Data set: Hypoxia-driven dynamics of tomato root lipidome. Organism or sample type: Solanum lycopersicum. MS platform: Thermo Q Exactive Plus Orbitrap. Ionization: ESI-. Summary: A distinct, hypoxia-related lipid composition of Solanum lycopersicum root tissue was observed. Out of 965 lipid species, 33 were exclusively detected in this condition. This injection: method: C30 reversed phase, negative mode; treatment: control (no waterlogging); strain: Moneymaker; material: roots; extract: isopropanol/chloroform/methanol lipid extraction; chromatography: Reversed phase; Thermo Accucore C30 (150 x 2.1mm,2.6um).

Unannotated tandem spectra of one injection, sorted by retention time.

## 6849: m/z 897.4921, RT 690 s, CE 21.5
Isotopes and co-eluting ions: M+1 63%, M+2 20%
mz INTENSITY
100.9321 0.19
115.9193 0.51
158.9744 1.00
163.0325 0.02
388.3271 0.02
660.6978 0.02

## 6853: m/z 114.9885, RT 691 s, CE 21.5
mz INTENSITY
68.9943 0.22
71.0487 0.02
97.9300 0.16
99.9243 1.00
111.1478 0.02

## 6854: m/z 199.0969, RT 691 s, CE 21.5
mz INTENSITY
60.0307 0.10
110.9416 0.39
127.1123 0.13
137.0959 0.14
155.1067 0.52
156.8939 0.32
166.8898 0.20
180.8072 0.12
199.0969 1.00

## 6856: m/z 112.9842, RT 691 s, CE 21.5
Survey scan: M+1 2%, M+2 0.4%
mz INTENSITY
68.9942 1.00
112.9842 0.10

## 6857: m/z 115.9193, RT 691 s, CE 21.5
mz INTENSITY
99.9243 0.12
115.9193 1.00

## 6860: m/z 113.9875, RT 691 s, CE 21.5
mz INTENSITY
68.9942 1.00
69.9976 0.73
97.9300 0.17
113.9874 0.14

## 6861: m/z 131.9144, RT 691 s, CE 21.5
mz INTENSITY
99.9244 0.08
100.9325 0.05
115.9194 1.00

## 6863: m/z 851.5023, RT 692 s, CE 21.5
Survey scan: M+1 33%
mz INTENSITY
68.9942 0.16
69.0290 0.35
112.9842 1.00

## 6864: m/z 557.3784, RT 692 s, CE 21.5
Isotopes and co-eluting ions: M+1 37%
mz INTENSITY
61.9294 0.03
61.9321 0.07
147.0548 0.04
163.0325 0.23
185.0667 0.03
238.0832 0.04
529.3824 0.06
557.3795 1.00

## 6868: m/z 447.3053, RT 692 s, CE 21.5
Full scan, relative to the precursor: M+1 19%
mz INTENSITY
104.0575 0.05
179.0273 0.25
189.7797 0.04
204.9525 0.04
229.1322 0.05
447.3047 1.00

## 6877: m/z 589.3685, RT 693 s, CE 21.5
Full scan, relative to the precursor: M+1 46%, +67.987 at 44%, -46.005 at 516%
mz INTENSITY
50.0065 0.16
69.0323 0.14
135.8691 0.15
160.8184 0.16
163.0319 0.18
237.0698 0.16
543.3643 1.00

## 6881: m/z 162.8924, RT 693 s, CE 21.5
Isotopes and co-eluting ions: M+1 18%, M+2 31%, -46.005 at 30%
mz INTENSITY
116.9268 0.02
118.9232 0.05
118.9913 0.06
119.0489 0.09
119.9215 0.02
162.8924 1.00

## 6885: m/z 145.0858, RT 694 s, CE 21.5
mz INTENSITY
83.0489 0.05
99.0796 0.02
99.9244 0.06
100.9322 0.61
101.0592 0.05
101.9323 0.06
115.9193 1.00
116.9194 0.12
116.9273 0.04
145.0858 0.03

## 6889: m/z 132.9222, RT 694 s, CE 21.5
mz INTENSITY
70.8946 0.02
100.9322 0.09
115.9194 1.00
116.9195 0.04
132.9222 0.21

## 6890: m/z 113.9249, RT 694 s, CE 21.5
mz INTENSITY
68.9942 0.48
69.9976 0.44
73.9129 0.01
81.0003 0.01
96.0144 0.01
97.9298 0.10
113.9249 1.00

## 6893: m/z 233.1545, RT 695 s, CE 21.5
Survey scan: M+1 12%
mz INTENSITY
83.0484 0.01
97.0643 0.01
159.0656 0.02
163.0319 0.01
188.9420 0.01
201.9398 0.01
225.9801 0.01
233.1541 1.00

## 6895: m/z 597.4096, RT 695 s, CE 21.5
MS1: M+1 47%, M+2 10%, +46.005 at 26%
mz INTENSITY
112.9843 0.01
115.9190 0.02
147.0553 0.04
158.9745 0.07
162.0252 0.01
163.0325 0.20
253.2171 0.02
361.1980 0.02
569.4145 0.08
597.4095 1.00

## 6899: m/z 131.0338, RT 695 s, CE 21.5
mz INTENSITY
66.9838 0.06
85.0643 0.20
87.0437 0.37
98.9382 0.07
99.9244 0.28
113.9249 1.00
131.0336 0.14

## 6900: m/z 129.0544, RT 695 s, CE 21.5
mz INTENSITY
55.9403 0.28
85.0280 0.81
99.9243 1.00
129.0538 0.39

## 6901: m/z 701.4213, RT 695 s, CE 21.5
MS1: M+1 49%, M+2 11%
mz INTENSITY
81.0699 0.36
156.9797 1.00
163.0322 0.44
178.1487 0.35
212.2277 0.38
219.1100 0.85
287.1211 0.57
340.1910 0.36
407.1647 0.42
463.0941 0.52

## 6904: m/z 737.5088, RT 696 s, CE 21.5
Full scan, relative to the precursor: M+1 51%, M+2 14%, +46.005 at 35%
mz INTENSITY
163.0324 1.00
737.5053 0.03

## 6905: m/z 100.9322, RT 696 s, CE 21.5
mz INTENSITY
99.9243 0.33
100.9246 0.33
100.9321 1.00
100.9666 0.01

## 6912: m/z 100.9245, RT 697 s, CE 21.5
mz INTENSITY
99.9243 0.34
100.8958 0.01
100.9022 0.01
100.9246 0.33
100.9321 1.00
100.9656 0.01
101.0230 0.01

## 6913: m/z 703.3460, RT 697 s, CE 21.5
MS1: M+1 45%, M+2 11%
mz INTENSITY
100.9321 0.22
115.9193 0.45
158.9744 1.00
219.1989 0.05
567.4070 0.02
606.4157 0.02

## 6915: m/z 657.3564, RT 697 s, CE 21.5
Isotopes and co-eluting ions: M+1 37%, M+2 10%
mz INTENSITY
68.9942 0.15
112.9842 1.00

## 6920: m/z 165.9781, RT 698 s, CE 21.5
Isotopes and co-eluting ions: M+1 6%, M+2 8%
mz INTENSITY
57.9744 0.01
134.0056 0.01
165.9780 1.00

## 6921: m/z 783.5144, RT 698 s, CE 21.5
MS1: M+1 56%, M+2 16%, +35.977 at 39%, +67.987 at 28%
mz INTENSITY
163.0324 1.00
415.2273 0.02
696.4663 0.05
737.5088 0.11

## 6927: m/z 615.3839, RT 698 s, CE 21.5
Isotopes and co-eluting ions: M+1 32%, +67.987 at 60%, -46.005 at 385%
mz INTENSITY
59.0809 0.15
109.0762 0.19
127.1713 0.20
163.0326 0.23
185.1472 0.17
245.0730 0.29
286.1685 0.20
490.3428 0.18
569.3764 1.00

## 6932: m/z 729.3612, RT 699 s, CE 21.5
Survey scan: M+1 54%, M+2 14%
mz INTENSITY
100.9322 0.19
115.9193 0.48
158.9743 1.00
163.0323 0.05
219.0849 0.08
245.0755 0.06
293.2119 0.23
294.2144 0.19
373.3912 0.05
596.1862 0.05

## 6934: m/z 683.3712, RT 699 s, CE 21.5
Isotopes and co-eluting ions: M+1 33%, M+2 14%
mz INTENSITY
68.9942 0.11
100.1159 0.04
112.9842 1.00
500.4772 0.04
581.9892 0.04
665.8997 0.04

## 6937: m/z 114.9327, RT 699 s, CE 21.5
mz INTENSITY
68.9942 0.22
71.0486 0.04
97.9297 0.09
99.9243 0.72
114.9327 1.00

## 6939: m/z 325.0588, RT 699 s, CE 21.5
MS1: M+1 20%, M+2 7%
mz INTENSITY
59.0266 0.01
162.0245 0.28
163.0322 0.13
215.1145 0.02
274.9229 0.02
274.9565 0.01
288.7047 0.01
307.2207 0.02
325.0586 1.00

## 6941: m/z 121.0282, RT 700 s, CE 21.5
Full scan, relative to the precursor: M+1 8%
mz INTENSITY
65.0007 0.02
83.0764 0.02
94.0283 0.06
102.8653 0.02
121.0281 1.00

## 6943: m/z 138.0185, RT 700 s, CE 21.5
mz INTENSITY
58.8927 0.03
98.9900 0.04
108.0200 0.07
111.0070 0.05
138.0183 1.00

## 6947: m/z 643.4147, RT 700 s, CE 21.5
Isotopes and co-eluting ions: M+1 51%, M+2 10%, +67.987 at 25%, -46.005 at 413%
mz INTENSITY
66.9212 0.08
71.9802 0.08
115.9191 0.43
158.9743 0.60
163.0324 0.15
246.9650 0.18
344.1413 0.09
344.1849 0.09
507.7223 0.09
597.4094 1.00

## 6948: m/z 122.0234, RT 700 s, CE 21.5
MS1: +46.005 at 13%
mz INTENSITY
69.9160 0.56
94.0284 0.33
122.0235 1.00

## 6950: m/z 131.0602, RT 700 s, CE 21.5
mz INTENSITY
68.9555 0.04
85.0643 0.15
87.0437 0.23
99.9242 0.10
111.0311 0.03
113.9250 0.42
131.0603 1.00

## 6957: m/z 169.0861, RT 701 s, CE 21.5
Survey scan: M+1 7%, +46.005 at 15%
mz INTENSITY
69.9929 0.40
71.0487 0.08
97.0644 0.06
125.0594 0.10
125.0958 1.00
169.0860 0.40

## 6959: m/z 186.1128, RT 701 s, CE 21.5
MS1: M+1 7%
mz INTENSITY
56.0723 0.02
125.0959 0.63
142.8968 0.09
158.8923 0.14
169.0859 0.03
186.1127 1.00

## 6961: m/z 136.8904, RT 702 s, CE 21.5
mz INTENSITY
58.9047 0.03
63.9053 0.03
84.0828 0.03
93.0330 0.30
130.1433 0.03
136.8905 1.00

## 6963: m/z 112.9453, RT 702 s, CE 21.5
mz INTENSITY
68.9942 1.00

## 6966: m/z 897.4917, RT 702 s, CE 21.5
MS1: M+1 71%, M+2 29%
mz INTENSITY
81.0844 0.03
100.9323 0.21
115.9193 0.49
118.0400 0.04
158.9745 1.00
382.2185 0.04

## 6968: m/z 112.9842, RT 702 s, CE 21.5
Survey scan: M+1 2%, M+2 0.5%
mz INTENSITY
68.9942 1.00
112.9842 0.10

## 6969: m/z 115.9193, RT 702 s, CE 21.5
mz INTENSITY
99.9243 0.12
115.9193 1.00

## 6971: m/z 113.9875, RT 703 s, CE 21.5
mz INTENSITY
59.0610 0.04
68.9942 1.00
69.9976 0.90
70.0282 0.05
97.9298 0.22
113.9876 0.17

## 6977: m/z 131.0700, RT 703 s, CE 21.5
mz INTENSITY
85.0644 0.33
87.0435 0.78
99.9244 0.49
113.9250 1.00
131.0699 0.88

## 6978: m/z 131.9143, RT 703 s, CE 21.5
mz INTENSITY
71.0699 0.11
99.9245 0.06
100.9319 0.05
115.9193 1.00
127.0041 0.02

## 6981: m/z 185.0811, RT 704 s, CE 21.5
mz INTENSITY
60.9670 0.06
123.0805 0.14
125.0961 0.25
140.8987 0.41
141.0908 1.00
156.8937 0.74
185.0814 0.54

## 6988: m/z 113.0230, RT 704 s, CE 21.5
mz INTENSITY
68.9942 1.00

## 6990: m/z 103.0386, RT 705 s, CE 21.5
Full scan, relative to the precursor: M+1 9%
mz INTENSITY
57.0331 1.00
59.0485 0.15
100.9244 0.10
103.0386 0.44

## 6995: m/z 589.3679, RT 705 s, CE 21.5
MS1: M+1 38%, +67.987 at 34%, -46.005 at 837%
mz INTENSITY
77.0580 0.30
99.1102 0.32
192.7693 0.36
220.9636 0.38
543.3640 1.00

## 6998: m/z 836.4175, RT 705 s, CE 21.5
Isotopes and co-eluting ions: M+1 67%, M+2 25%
mz INTENSITY
97.9117 0.07
163.0326 0.10
232.0325 0.06
279.2320 0.08
413.2066 0.07
538.1619 0.07
540.1816 0.08
776.3745 0.31
818.4095 0.25
836.4174 1.00

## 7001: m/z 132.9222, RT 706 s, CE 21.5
mz INTENSITY
100.9322 0.07
115.9193 1.00
116.9196 0.04
132.9221 0.20

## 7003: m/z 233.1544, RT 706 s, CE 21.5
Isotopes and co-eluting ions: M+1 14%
mz INTENSITY
68.9812 0.22
79.9956 0.01
83.0487 0.02
119.9987 0.01
159.0659 0.01
171.7910 0.01
188.9412 0.01
233.1541 1.00

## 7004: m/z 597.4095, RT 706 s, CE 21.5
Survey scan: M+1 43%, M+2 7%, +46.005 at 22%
mz INTENSITY
147.0550 0.03
158.9737 0.01
162.0243 0.01
163.0325 0.21
253.2166 0.01
361.1983 0.01
411.0837 0.01
535.4328 0.01
569.4153 0.08
597.4095 1.00

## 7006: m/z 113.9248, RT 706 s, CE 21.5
mz INTENSITY
68.9942 0.56
69.9976 0.51
97.9297 0.09
113.9248 1.00

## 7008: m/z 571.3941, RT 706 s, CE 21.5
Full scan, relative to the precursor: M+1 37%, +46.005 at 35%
mz INTENSITY
112.9843 0.01
147.0551 0.03
155.0426 0.01
162.0246 0.02
163.0325 0.21
165.0285 0.01
255.2332 0.02
333.1676 0.01
543.3981 0.11
571.3939 1.00

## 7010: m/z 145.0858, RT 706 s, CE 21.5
mz INTENSITY
83.0486 0.07
99.0802 0.04
99.9243 0.05
100.9322 0.37
101.0594 0.09
101.9323 0.04
115.9193 1.00
116.9194 0.10
116.9273 0.04
145.0862 0.05

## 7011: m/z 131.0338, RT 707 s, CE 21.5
mz INTENSITY
68.9920 0.11
85.0641 0.21
87.0436 0.82
99.9243 0.39
113.9249 1.00
131.0337 0.36

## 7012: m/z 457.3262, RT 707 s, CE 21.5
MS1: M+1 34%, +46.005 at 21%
mz INTENSITY
60.9723 0.01
147.0553 0.04
162.0252 0.03
163.0325 0.24
296.9417 0.01
338.1724 0.01
395.3468 0.01
429.3309 0.15
457.3257 1.00

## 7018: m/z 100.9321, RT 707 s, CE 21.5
mz INTENSITY
67.9441 0.01
91.0931 0.01
100.9321 1.00

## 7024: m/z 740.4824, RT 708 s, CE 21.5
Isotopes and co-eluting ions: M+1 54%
mz INTENSITY
163.0323 0.13
165.0280 0.09
255.2325 0.23
277.2172 1.00
278.2198 0.07
279.2299 0.13
280.2360 0.13
281.2397 0.12
282.2419 0.06
740.4889 0.96

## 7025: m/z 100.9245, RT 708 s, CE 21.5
mz INTENSITY
71.8930 0.02
89.0828 0.02
100.9246 1.00

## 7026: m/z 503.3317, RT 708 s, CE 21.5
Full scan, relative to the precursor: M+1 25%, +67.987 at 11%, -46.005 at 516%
mz INTENSITY
51.9632 0.09
166.0536 0.10
420.6550 0.12
457.3267 1.00

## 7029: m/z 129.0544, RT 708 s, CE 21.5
mz INTENSITY
83.0485 0.34
85.0279 1.00
101.0233 0.46
129.0540 0.46

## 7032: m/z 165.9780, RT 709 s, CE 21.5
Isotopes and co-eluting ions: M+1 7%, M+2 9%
mz INTENSITY
57.9742 0.01
134.0057 0.01
165.9780 1.00

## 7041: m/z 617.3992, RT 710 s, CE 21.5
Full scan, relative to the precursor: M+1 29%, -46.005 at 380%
mz INTENSITY
52.9809 0.12
115.9194 0.22
158.9743 0.36
310.2903 0.15
571.3914 1.00
573.2203 0.14

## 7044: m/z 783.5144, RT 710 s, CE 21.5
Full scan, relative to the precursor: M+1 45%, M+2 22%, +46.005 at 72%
mz INTENSITY
95.8590 0.06
163.0325 1.00
304.7134 0.06
723.6129 0.10
745.5193 0.06

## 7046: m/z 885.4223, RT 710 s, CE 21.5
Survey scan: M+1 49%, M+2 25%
mz INTENSITY
163.0322 0.23
196.0374 0.24
214.0491 0.17
270.9673 0.35
533.2007 0.50
535.2122 0.43
551.2068 0.16
577.1866 0.93
579.2012 1.00
793.4109 0.82

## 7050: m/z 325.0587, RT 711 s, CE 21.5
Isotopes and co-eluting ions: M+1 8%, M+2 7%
mz INTENSITY
50.9118 0.02
92.9788 0.02
162.0246 0.34
163.0323 0.16
325.0585 1.00

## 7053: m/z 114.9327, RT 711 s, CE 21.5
mz INTENSITY
68.9943 0.18
97.9298 0.08
99.9244 0.61
114.9327 1.00

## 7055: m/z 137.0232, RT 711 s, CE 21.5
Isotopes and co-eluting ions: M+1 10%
mz INTENSITY
53.9101 0.09
93.0331 1.00
108.0200 0.11
137.0235 0.88

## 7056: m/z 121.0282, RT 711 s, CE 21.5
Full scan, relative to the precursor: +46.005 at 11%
mz INTENSITY
51.3101 0.02
70.6073 0.06
70.6115 0.14
94.0281 0.04
108.7503 0.03
121.0282 1.00

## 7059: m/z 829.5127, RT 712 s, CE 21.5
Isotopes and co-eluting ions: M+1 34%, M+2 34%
mz INTENSITY
87.0358 0.02
163.0323 0.02
213.9318 0.02
219.2270 0.04
829.5153 1.00

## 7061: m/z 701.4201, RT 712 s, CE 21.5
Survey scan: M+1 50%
mz INTENSITY
71.1777 1.00
71.1830 0.94
71.1863 0.97
80.6550 0.44
86.4498 0.41
94.5841 0.42
196.4509 0.44
288.6635 0.43
399.0872 0.42
412.3581 0.48

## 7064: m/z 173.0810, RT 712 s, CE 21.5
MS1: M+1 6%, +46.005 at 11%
mz INTENSITY
59.0124 0.06
99.9243 0.05
111.0802 0.58
115.9196 0.05
116.9272 0.05
127.1113 0.03
129.0539 0.05
129.0911 0.03
145.0856 0.03
173.0812 1.00

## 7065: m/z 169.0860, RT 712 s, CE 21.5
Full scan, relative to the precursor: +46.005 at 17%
mz INTENSITY
71.0486 0.07
111.1522 0.04
125.0598 0.05
125.0959 1.00
126.0985 0.04
169.0861 0.44

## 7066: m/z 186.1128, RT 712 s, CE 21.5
mz INTENSITY
124.1581 0.02
125.0958 0.59
139.0498 0.03
142.8970 0.08
151.8352 0.03
158.8922 0.08
186.1127 1.00

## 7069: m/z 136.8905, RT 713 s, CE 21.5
mz INTENSITY
93.0331 0.31
108.0202 0.04
136.8905 1.00

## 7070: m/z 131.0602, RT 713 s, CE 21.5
mz INTENSITY
76.9428 0.03
85.0643 0.06
87.0436 0.22
99.9243 0.08
104.8772 0.03
113.9249 0.24
131.0604 1.00

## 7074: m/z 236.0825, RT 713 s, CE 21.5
mz INTENSITY
91.9300 0.17
103.9188 0.34
145.9294 0.20
152.8346 0.13
165.1019 0.14
174.0092 0.25
176.0248 0.69
178.0404 1.00
236.0844 0.23

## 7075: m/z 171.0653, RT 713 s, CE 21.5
mz INTENSITY
59.0121 0.10
109.0644 0.14
111.0797 0.15
127.0751 1.00
127.1109 0.11
171.0654 0.39

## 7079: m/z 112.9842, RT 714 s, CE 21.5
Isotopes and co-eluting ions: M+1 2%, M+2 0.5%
mz INTENSITY
68.9942 1.00
112.9842 0.09

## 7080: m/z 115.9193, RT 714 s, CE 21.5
mz INTENSITY
99.9244 0.10
115.9193 1.00

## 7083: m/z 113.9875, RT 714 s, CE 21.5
mz INTENSITY
68.9942 1.00
69.9976 0.82
77.9395 0.05
97.9299 0.26
113.9877 0.17

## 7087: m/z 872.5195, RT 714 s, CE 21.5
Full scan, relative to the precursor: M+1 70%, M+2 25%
mz INTENSITY
69.9121 0.02
69.9165 0.03
100.9321 0.15
115.9193 0.41
158.9744 1.00

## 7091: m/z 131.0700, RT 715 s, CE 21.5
mz INTENSITY
69.0054 0.09
69.0334 0.09
85.0643 0.23
87.0436 0.71
99.9243 0.49
113.9250 1.00
131.0699 0.48

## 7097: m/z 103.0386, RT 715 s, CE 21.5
mz INTENSITY
57.0331 0.30
59.0487 0.07
69.0071 0.15
69.0112 1.00
71.9468 0.03
99.9244 0.06
100.9244 0.13
103.0388 0.21

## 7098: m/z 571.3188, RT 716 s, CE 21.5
mz INTENSITY
68.9940 0.11
112.9842 1.00
128.9074 0.02
147.0550 0.05
163.0325 0.47
543.3993 0.21

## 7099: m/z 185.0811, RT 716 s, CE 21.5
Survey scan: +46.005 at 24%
mz INTENSITY
71.0011 0.21
71.0052 0.12
97.0648 0.07
119.9784 0.07
125.0959 0.19
138.8166 0.06
140.8989 0.50
141.0910 0.95
156.8939 1.00
185.0812 0.67

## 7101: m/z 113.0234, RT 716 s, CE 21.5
mz INTENSITY
68.9942 1.00

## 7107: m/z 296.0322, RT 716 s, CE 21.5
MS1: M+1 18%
mz INTENSITY
59.9959 0.04
277.2184 0.06
296.0323 1.00

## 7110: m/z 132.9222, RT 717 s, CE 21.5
mz INTENSITY
100.9321 0.07
115.9193 1.00
116.9194 0.05
132.9221 0.20

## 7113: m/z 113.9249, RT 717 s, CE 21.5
mz INTENSITY
59.0487 0.01
68.9942 0.29
69.9976 0.25
97.9298 0.11
101.9295 0.01
102.9018 0.01
113.9249 1.00

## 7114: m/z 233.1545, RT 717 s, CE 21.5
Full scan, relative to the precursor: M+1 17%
mz INTENSITY
83.0484 0.02
97.0645 0.01
159.0648 0.01
188.9418 0.01
189.0537 0.01
205.0443 0.01
233.1541 1.00

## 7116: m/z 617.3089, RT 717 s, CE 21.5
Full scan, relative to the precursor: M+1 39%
mz INTENSITY
73.0937 0.03
81.0309 0.03
91.0849 0.03
100.9323 0.16
115.9193 0.45
158.9743 1.00
322.8299 0.04
364.0588 0.05
571.3918 0.07

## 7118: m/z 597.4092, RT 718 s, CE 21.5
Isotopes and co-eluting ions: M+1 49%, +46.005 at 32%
mz INTENSITY
115.9193 0.02
147.0556 0.03
158.9745 0.03
163.0324 0.31
281.2478 0.01
333.1631 0.02
459.9503 0.01
569.4141 0.10
590.5094 0.01
597.4089 1.00

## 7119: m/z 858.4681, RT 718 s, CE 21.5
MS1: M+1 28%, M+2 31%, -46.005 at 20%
mz INTENSITY
100.9322 0.30
115.9194 0.73
144.9223 1.00
144.9585 0.07
163.0321 0.02
177.1688 0.02
328.2564 0.02
338.9810 0.02

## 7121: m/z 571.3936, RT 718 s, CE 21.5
mz INTENSITY
68.9943 0.08
112.9842 0.74
147.0552 0.03
163.0323 0.20
192.0461 0.02
196.0500 0.02
396.3677 0.02
525.2827 0.02
543.3982 0.10
571.3938 1.00

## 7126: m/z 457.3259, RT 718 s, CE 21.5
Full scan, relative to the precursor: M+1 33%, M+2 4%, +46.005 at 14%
mz INTENSITY
147.0552 0.04
162.0242 0.02
163.0325 0.25
395.3419 0.01
429.3308 0.15
457.3260 1.00

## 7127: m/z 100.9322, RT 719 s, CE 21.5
mz INTENSITY
99.9243 0.33
100.8987 0.01
100.9246 0.30
100.9322 1.00

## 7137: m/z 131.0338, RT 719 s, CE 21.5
mz INTENSITY
80.0957 0.06
85.0644 0.14
87.0438 0.38
99.9243 0.30
113.0229 0.06
113.9249 1.00
131.0336 0.24

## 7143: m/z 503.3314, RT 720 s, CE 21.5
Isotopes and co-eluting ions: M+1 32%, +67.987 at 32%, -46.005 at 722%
mz INTENSITY
153.0449 0.05
163.0326 0.07
181.8425 0.05
190.1496 0.05
235.0015 0.06
272.7615 0.06
302.6897 0.06
357.2738 0.07
457.3259 1.00

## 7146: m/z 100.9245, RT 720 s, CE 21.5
mz INTENSITY
99.9243 0.32
100.8968 0.01
100.9026 0.01
100.9246 0.26
100.9322 1.00
100.9650 0.01
101.0230 0.01

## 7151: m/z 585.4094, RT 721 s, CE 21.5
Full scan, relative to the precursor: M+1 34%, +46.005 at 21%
mz INTENSITY
65.0470 0.05
70.0511 0.10
129.0088 0.01
147.0551 0.03
163.0326 0.21
224.7441 0.01
402.8109 0.01
449.6615 0.01
557.4110 0.07
585.4099 1.00

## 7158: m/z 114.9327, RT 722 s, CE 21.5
mz INTENSITY
68.9944 0.10
97.9297 0.10
99.9243 0.78
114.9328 1.00

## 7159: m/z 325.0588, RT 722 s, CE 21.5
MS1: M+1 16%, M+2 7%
mz INTENSITY
50.9469 0.01
52.9792 0.01
161.0166 0.01
162.0246 0.29
163.0326 0.14
169.2029 0.01
244.7514 0.01
279.2387 0.01
325.0588 1.00

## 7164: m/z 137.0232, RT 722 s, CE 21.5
mz INTENSITY
93.0331 1.00
137.0231 0.91

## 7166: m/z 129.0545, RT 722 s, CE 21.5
mz INTENSITY
85.0279 1.00
99.9242 0.83
101.0226 0.32
107.0306 0.24
129.0549 0.48

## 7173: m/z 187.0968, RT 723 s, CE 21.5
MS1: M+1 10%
mz INTENSITY
59.0120 0.02
125.0958 0.49
126.0995 0.03
142.8967 0.07
143.1063 0.02
143.8978 0.09
158.8919 0.10
159.8926 0.14
169.0863 0.03
187.0968 1.00

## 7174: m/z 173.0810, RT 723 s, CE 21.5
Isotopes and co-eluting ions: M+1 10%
mz INTENSITY
59.0122 0.06
95.0748 0.03
99.9242 0.09
111.0802 0.53
115.9194 0.07
116.9273 0.09
129.0543 0.04
129.0909 0.05
158.0530 0.03
173.0810 1.00

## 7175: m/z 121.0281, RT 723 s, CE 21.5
mz INTENSITY
94.0285 0.07
98.0828 0.04
121.0281 1.00

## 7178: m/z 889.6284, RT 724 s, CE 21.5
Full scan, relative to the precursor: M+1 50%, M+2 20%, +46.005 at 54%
mz INTENSITY
163.0325 1.00
889.6298 0.06

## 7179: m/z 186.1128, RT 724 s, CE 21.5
mz INTENSITY
52.9744 0.02
68.0921 0.03
92.9422 0.03
125.0959 0.60
135.1475 0.02
142.0949 0.04
142.8971 0.07
158.8919 0.09
180.9964 0.02
186.1127 1.00

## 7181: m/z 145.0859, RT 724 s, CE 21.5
mz INTENSITY
69.9927 0.12
83.0487 0.07
99.9244 0.05
100.9322 0.49
101.0593 0.07
101.9323 0.06
115.9193 1.00
116.9193 0.11
116.9271 0.04
145.0857 0.03

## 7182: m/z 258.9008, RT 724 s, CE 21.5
mz INTENSITY
99.9245 0.03
126.0102 0.03
186.0615 0.03
193.2099 0.03
200.8583 1.00
219.2795 0.06
245.0923 0.03

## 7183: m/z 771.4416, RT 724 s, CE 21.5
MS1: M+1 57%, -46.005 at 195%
mz INTENSITY
57.9742 0.52
71.0377 0.40
163.0322 0.55
202.7626 0.13
264.8677 0.12
277.2184 0.14
279.2315 0.19
287.1226 1.00
688.4811 0.14
725.4360 0.30

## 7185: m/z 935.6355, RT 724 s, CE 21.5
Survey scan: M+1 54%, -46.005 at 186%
mz INTENSITY
98.9160 0.05
163.0324 1.00
605.9991 0.06
629.2059 0.06
889.6223 0.17
